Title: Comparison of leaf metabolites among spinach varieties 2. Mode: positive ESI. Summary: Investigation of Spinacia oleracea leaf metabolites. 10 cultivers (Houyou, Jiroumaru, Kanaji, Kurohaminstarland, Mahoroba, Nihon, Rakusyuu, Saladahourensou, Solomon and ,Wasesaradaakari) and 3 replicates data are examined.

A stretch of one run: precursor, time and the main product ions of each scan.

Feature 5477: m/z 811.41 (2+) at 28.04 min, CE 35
666.34;174,
680.23;458,
680.99;145,
723.11;99,
736.76;1000,
737.57;211,
788.56;191,
794.08;78,
801.81;50,
1066.46;68,
1164.62;115,
1165.58;164,
1166.58;59,
1222.54;76

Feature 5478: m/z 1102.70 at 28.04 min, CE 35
485.24;183,
486.28;210,
487.33;99,
607.30;106,
608.32;80,
647.28;222,
648.26;304,
665.29;801,
666.26;1000,
892.30;142,
893.39;100,
1044.51;257,
1083.90;164,
1084.68;426

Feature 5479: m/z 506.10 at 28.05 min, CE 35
329.16;527,
330.13;1000

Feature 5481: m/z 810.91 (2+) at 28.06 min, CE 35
666.11;129,
680.05;579,
680.90;57,
722.77;179,
736.58;1000,
737.41;147,
788.16;230,
793.20;59,
994.52;64,
1065.43;75,
1164.46;163,
1165.59;136,
1221.54;87,
1222.57;72

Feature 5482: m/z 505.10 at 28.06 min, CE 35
329.13;1000

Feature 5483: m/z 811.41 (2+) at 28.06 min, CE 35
666.17;123,
679.77;218,
680.55;321,
722.73;120,
736.73;1000,
737.58;245,
788.22;175,
789.04;95,
793.15;71,
794.11;56,
801.93;83,
1066.52;59,
1164.52;124,
1165.54;162

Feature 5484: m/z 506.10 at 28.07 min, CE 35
329.17;404,
330.14;1000

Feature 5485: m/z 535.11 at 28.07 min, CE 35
359.14;1000

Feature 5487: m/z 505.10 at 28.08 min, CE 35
329.12;1000

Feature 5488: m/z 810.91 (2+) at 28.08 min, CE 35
666.11;136,
680.13;507,
680.94;68,
722.59;124,
736.62;1000,
737.48;97,
788.11;229,
793.53;76,
802.01;45,
1065.50;76,
1164.59;153,
1165.59;103,
1221.56;75

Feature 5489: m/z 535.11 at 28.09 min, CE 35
359.15;1000

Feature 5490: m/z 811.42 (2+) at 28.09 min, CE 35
666.13;109,
680.18;493,
681.07;78,
722.73;128,
736.70;1000,
737.52;178,
788.21;157,
788.99;69,
793.69;86,
801.90;78,
1065.48;63,
1164.50;141,
1165.54;99,
1222.54;63

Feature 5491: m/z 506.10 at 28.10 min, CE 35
329.15;419,
330.16;1000

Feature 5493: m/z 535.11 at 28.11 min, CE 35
359.16;1000

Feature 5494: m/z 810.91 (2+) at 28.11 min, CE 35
666.03;102,
679.81;254,
680.49;257,
722.60;125,
727.70;41,
736.56;1000,
737.51;147,
788.16;192,
793.31;77,
1065.47;70,
1164.48;166,
1165.58;101,
1221.56;78,
1222.65;42

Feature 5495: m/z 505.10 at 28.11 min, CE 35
329.07;1000

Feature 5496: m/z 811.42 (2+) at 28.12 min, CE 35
666.17;103,
679.79;149,
680.53;370,
722.71;88,
728.57;51,
736.74;1000,
737.51;244,
788.28;153,
793.60;108,
801.80;52,
1066.51;55,
1164.56;101,
1165.60;135,
1222.63;73

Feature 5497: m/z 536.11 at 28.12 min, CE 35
359.17;376,
360.14;1000

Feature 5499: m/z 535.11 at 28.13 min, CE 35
359.14;1000

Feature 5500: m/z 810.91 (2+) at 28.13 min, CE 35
666.06;95,
679.83;279,
680.47;308,
722.57;114,
728.06;44,
736.60;1000,
737.48;78,
788.06;175,
793.12;65,
1065.46;80,
1164.54;153,
1165.62;91,
1221.59;54,
1222.45;49

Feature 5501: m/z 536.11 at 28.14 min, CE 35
359.28;415,
360.20;1000

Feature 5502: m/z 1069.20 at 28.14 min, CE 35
549.61;242,
1040.83;1000

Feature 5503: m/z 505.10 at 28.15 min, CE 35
329.08;1000

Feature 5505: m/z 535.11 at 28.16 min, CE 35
359.09;1000

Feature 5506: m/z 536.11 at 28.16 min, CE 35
359.16;329,
360.12;1000

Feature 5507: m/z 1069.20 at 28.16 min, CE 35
996.72;1000,
1037.85;643

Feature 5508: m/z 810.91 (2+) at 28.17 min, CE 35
666.09;224,
679.86;643,
680.49;423,
722.67;298,
727.79;119,
736.34;1000,
737.02;957,
787.89;190,
788.50;277,
793.68;176,
1065.42;158,
1164.54;329,
1165.56;178,
1221.57;145

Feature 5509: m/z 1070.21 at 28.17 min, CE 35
735.39;1000,
1027.14;522,
1051.65;565

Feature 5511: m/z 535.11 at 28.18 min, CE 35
359.10;1000

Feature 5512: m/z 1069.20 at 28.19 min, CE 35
771.53;796,
858.75;481,
865.72;543,
1040.74;1000
